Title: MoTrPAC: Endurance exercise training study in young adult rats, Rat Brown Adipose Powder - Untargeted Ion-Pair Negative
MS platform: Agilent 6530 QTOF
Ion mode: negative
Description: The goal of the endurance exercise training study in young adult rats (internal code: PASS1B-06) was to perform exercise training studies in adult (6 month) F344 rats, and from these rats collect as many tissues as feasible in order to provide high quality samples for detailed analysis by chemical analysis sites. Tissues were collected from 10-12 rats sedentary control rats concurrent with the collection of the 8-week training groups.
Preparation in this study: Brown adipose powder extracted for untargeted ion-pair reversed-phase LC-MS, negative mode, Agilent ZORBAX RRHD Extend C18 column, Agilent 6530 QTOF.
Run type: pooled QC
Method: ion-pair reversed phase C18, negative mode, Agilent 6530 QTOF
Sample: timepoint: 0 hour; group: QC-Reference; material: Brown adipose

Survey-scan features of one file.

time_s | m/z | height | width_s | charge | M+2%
408 | 633.025 | 2.2e3 | 10 | - | -
409 | 265.004 | 7.4e3 | 4 | - | -
409 | 160.999 | 6.3e3 | 5 | - | -
409 | 457.004 | 5.7e3 | 4 | - | -
409 | 467.024 | 5.4e3 | 9 | - | -
409 | 583.032 | 5.1e3 | 7 | - | -
409 | 347.009 | 4.5e3 | 7 | - | -
409 | 446.997 | 3.7e3 | 6 | - | -
409 | 555.071 | 3.6e3 | 4 | - | -
409 | 267.046 | 3.2e3 | 4 | - | -
409 | 384.982 | 3.0e3 | 4 | - | -
409 | 543.010 | 3.0e3 | 9 | - | -
409 | 320.968 | 2.9e3 | 5 | - | -
409 | 561.052 | 2.8e3 | 7 | - | -
409 | 287.027 | 2.8e3 | 4 | - | -
409 | 194.938 | 2.5e3 | 18 | - | -
409 | 553.040 | 2.4e3 | 4 | - | -
409 | 162.997 | 2.4e3 | 6 | - | -
409 | 284.990 | 2.4e3 | 8 | - | -
409 | 617.058 | 2.3e3 | 6 | - | -
409 | 174.992 | 2.2e3 | 4 | - | -
410 | 393.076 | 7.1e3 | 4 | - | -
410 | 369.049 | 6.9e3 | 4 | - | -
410 | 220.978 | 4.0e3 | 5 | - | -
410 | 507.036 | 3.3e3 | 9 | - | -
410 | 323.028 | 3.2e3 | 4 | - | -
410 | 603.036 | 2.3e3 | 7 | - | -
410 | 215.054 | 2.2e3 | 6 | - | -
410 | 384.918 | 2.2e3 | 10 | - | -
410 | 508.079 | 1.8e3 | 5 | - | -
413 | 431.895 | 6.5e3 | 4 | - | -
413 | 115.902 | 5.1e3 | 4 | - | -
413 | 976.008 | 4.8e3 | 4 | - | -
413 | 346.002 | 4.7e3 | 4 | - | -
413 | 160.818 | 3.9e3 | 3 | - | -
413 | 1017.965 | 3.8e3 | 4 | 1 | -
413 | 770.942 | 3.4e3 | 4 | - | -
413 | 736.937 | 3.4e3 | 4 | - | -
413 | 1136.039 | 3.4e3 | 4 | 1 | -
413 | 433.889 | 2.9e3 | 4 | - | -
413 | 665.967 | 2.8e3 | 6 | - | -
413 | 141.892 | 2.5e3 | 4 | - | -
413 | 758.918 | 2.5e3 | 4 | - | -
413 | 1041.944 | 2.3e3 | 4 | - | -
413 | 1152.002 | 2.3e3 | 4 | - | -
413 | 1013.950 | 2.2e3 | 4 | - | -
413 | 999.766 | 1.7e3 | 4 | - | -
414 | 936.049 | 6.2e3 | 4 | 1 | -
414 | 997.986 | 6.1e3 | 4 | 1 | 68
414 | 1008.010 | 6.1e3 | 4 | 1 | -
414 | 754.980 | 5.5e3 | 4 | 1 | -
414 | 733.002 | 5.4e3 | 4 | - | -
414 | 1019.965 | 5.0e3 | 4 | 1 | 58
414 | 690.953 | 4.8e3 | 4 | 1 | -
414 | 738.929 | 4.6e3 | 4 | - | -
414 | 1062.013 | 4.4e3 | 4 | - | -
414 | 288.021 | 4.2e3 | 4 | - | -
414 | 1083.990 | 4.0e3 | 4 | 1 | -
414 | 1077.972 | 3.9e3 | 4 | - | -
414 | 143.023 | 3.9e3 | 7 | - | -
414 | 995.982 | 3.1e3 | 4 | 1 | -
414 | 128.015 | 3.1e3 | 4 | - | -
414 | 680.002 | 3.0e3 | 4 | - | -
414 | 1099.953 | 3.0e3 | 4 | 1 | -
414 | 1121.927 | 2.9e3 | 4 | - | -
414 | 760.908 | 2.7e3 | 4 | - | -
414 | 254.038 | 2.6e3 | 4 | - | -
414 | 99.910 | 2.6e3 | 4 | - | -
414 | 776.958 | 2.4e3 | 4 | - | -
414 | 740.925 | 2.3e3 | 4 | - | -
414 | 666.970 | 2.0e3 | 4 | - | -
414 | 379.940 | 2.0e3 | 4 | - | -
414 | 1127.864 | 2.0e3 | 4 | - | -
414 | 228.063 | 1.9e3 | 4 | - | -
414 | 952.010 | 1.7e3 | 4 | - | -
414 | 510.926 | 1.7e3 | 5 | - | -
415 | 1023.973 | 7.5e3 | 4 | 1 | 25
415 | 979.861 | 7.2e3 | 4 | - | -
415 | 383.919 | 6.7e3 | 4 | - | -
415 | 338.013 | 5.7e3 | 4 | - | -
415 | 363.934 | 4.3e3 | 4 | - | -
415 | 748.962 | 4.1e3 | 4 | - | -
415 | 343.974 | 3.7e3 | 4 | - | -
415 | 667.025 | 3.2e3 | 4 | - | -
415 | 480.910 | 3.1e3 | 6 | - | -
415 | 374.933 | 3.0e3 | 7 | - | -
415 | 792.920 | 2.8e3 | 4 | - | -
415 | 561.944 | 2.5e3 | 5 | - | -
415 | 757.944 | 2.3e3 | 4 | - | -
415 | 391.993 | 2.3e3 | 4 | - | -
415 | 410.997 | 2.3e3 | 4 | - | -
415 | 143.890 | 2.2e3 | 4 | - | -
415 | 973.989 | 2.2e3 | 4 | - | -
415 | 508.951 | 1.9e3 | 6 | - | -
418 | 288.121 | 3.2e3 | 4 | - | -
418 | 511.013 | 2.6e3 | 5 | - | -
418 | 350.978 | 2.3e3 | 13 | - | -
418 | 78.960 | 2.1e3 | 17 | - | -
418 | 164.889 | 1.8e3 | 10 | - | -
418 | 310.103 | 1.8e3 | 4 | - | -
418 | 459.968 | 1.7e3 | 11 | - | -
419 | 372.959 | 2.1e3 | 10 | - | -
420 | 134.895 | 4.0e3 | 13 | - | -
420 | 171.007 | 2.8e3 | 8 | - | -
420 | 296.973 | 2.3e3 | 7 | - | -
420 | 446.097 | 2.2e3 | 5 | - | -
420 | 576.936 | 1.7e3 | 8 | - | -
420 | 290.958 | 1.7e3 | 14 | - | -
421 | 276.942 | 3.2e3 | 21 | - | -
421 | 310.202 | 2.0e3 | 23 | - | -
422 | 368.154 | 2.6e3 | 24 | - | -
422 | 319.955 | 2.4e3 | 12 | - | -
422 | 558.956 | 2.3e3 | 18 | - | -
422 | 350.108 | 2.3e3 | 6 | - | -
422 | 419.955 | 2.0e3 | 14 | - | -
422 | 600.951 | 2.0e3 | 19 | - | -
422 | 454.960 | 1.9e3 | 10 | - | -
422 | 242.965 | 1.8e3 | 11 | - | -
422 | 356.993 | 1.7e3 | 10 | - | -
423 | 516.956 | 6.1e3 | 51 | - | -
423 | 464.987 | 2.5e3 | 22 | - | -
423 | 408.983 | 2.1e3 | 17 | - | -
423 | 222.952 | 1.9e3 | 12 | - | -
423 | 583.959 | 1.8e3 | 13 | - | -
424 | 1062.019 | 6.5e3 | 5 | - | -
424 | 318.975 | 3.4e3 | 16 | - | -
424 | 276.945 | 3.0e3 | 13 | - | -
424 | 465.990 | 2.2e3 | 10 | - | -
424 | 201.906 | 2.0e3 | 23 | - | -
424 | 311.015 | 1.8e3 | 11 | - | -
424 | 572.990 | 1.7e3 | 13 | - | -
424 | 618.919 | 1.7e3 | 10 | - | -
425 | 416.980 | 5.5e3 | 22 | - | -
425 | 176.989 | 4.8e3 | 20 | - | -
425 | 346.297 | 3.7e3 | 51 | - | -
425 | 334.978 | 3.6e3 | 33 | - | -
425 | 358.951 | 3.0e3 | 11 | - | -
425 | 545.010 | 2.2e3 | 8 | - | -
425 | 490.988 | 2.0e3 | 19 | - | -
425 | 525.951 | 1.9e3 | 14 | - | -
425 | 313.989 | 1.9e3 | 9 | - | -
425 | 640.951 | 1.9e3 | 26 | - | -
425 | 376.923 | 1.7e3 | 33 | - | -
425 | 378.909 | 1.6e3 | 15 | - | -
426 | 440.967 | 5.3e3 | 14 | 1 | -
426 | 392.967 | 4.1e3 | 51 | - | -
426 | 483.961 | 2.8e3 | 8 | - | -
426 | 628.991 | 2.4e3 | 32 | - | -
426 | 394.962 | 2.1e3 | 18 | - | -
426 | 524.972 | 2.1e3 | 14 | - | -
426 | 534.925 | 2.0e3 | 8 | - | -
426 | 374.927 | 1.9e3 | 13 | - | -
426 | 574.959 | 1.8e3 | 9 | - | -
426 | 519.938 | 1.8e3 | 12 | - | -
426 | 601.937 | 1.8e3 | 9 | - | -
426 | 300.983 | 1.7e3 | 22 | - | -
426 | 532.926 | 1.7e3 | 7 | - | -
427 | 434.952 | 4.3e3 | 52 | - | -
427 | 518.954 | 3.2e3 | 39 | - | -
427 | 562.986 | 3.2e3 | 26 | - | -
427 | 424.002 | 2.7e3 | 14 | - | -
427 | 574.953 | 2.1e3 | 31 | - | -
427 | 589.976 | 2.0e3 | 12 | - | -
428 | 382.013 | 3.2e3 | 13 | - | -
428 | 476.963 | 2.6e3 | 14 | - | -
428 | 494.934 | 2.3e3 | 15 | - | -
428 | 576.930 | 1.9e3 | 12 | - | -
428 | 616.918 | 1.7e3 | 7 | - | -
428 | 114.935 | 1.7e3 | 21 | - | -
429 | 474.969 | 4.4e3 | 52 | - | -
429 | 229.013 | 2.3e3 | 14 | - | -
430 | 96.971 | 3.0e3 | 21 | - | -
430 | 215.024 | 2.6e3 | 4 | - | -
430 | 121.945 | 2.4e3 | 8 | - | -
430 | 401.961 | 2.3e3 | 18 | - | -
431 | 119.948 | 6.8e3 | 9 | - | -
431 | 834.116 | 2.8e3 | 6 | - | -
431 | 202.988 | 2.1e3 | 21 | - | -
431 | 902.090 | 2.0e3 | 6 | - | -
431 | 551.043 | 1.9e3 | 5 | - | -
431 | 805.034 | 1.9e3 | 5 | - | -
431 | 238.969 | 1.7e3 | 8 | - | -
432 | 698.079 | 7.2e3 | 7 | 1 | 41
432 | 1015.638 | 7.1e3 | 6 | 2 | -
432 | 638.023 | 6.1e3 | 7 | - | -
432 | 954.615 | 5.9e3 | 5 | 2 | -
432 | 601.078 | 5.8e3 | 5 | 2 | -
432 | 468.130 | 4.8e3 | 6 | - | -
432 | 612.571 | 4.4e3 | 5 | - | -
432 | 802.024 | 4.3e3 | 9 | - | -
432 | 1012.631 | 4.3e3 | 5 | 2 | -
432 | 603.048 | 4.1e3 | 6 | - | -
432 | 820.091 | 3.4e3 | 6 | - | -
432 | 673.093 | 2.9e3 | 5 | 2 | -
432 | 826.108 | 2.9e3 | 7 | - | -
432 | 932.632 | 2.6e3 | 5 | 2 | -
432 | 804.047 | 2.5e3 | 5 | - | -
432 | 892.120 | 2.3e3 | 6 | - | -
432 | 829.082 | 2.2e3 | 7 | - | -
432 | 718.022 | 2.1e3 | 6 | - | -
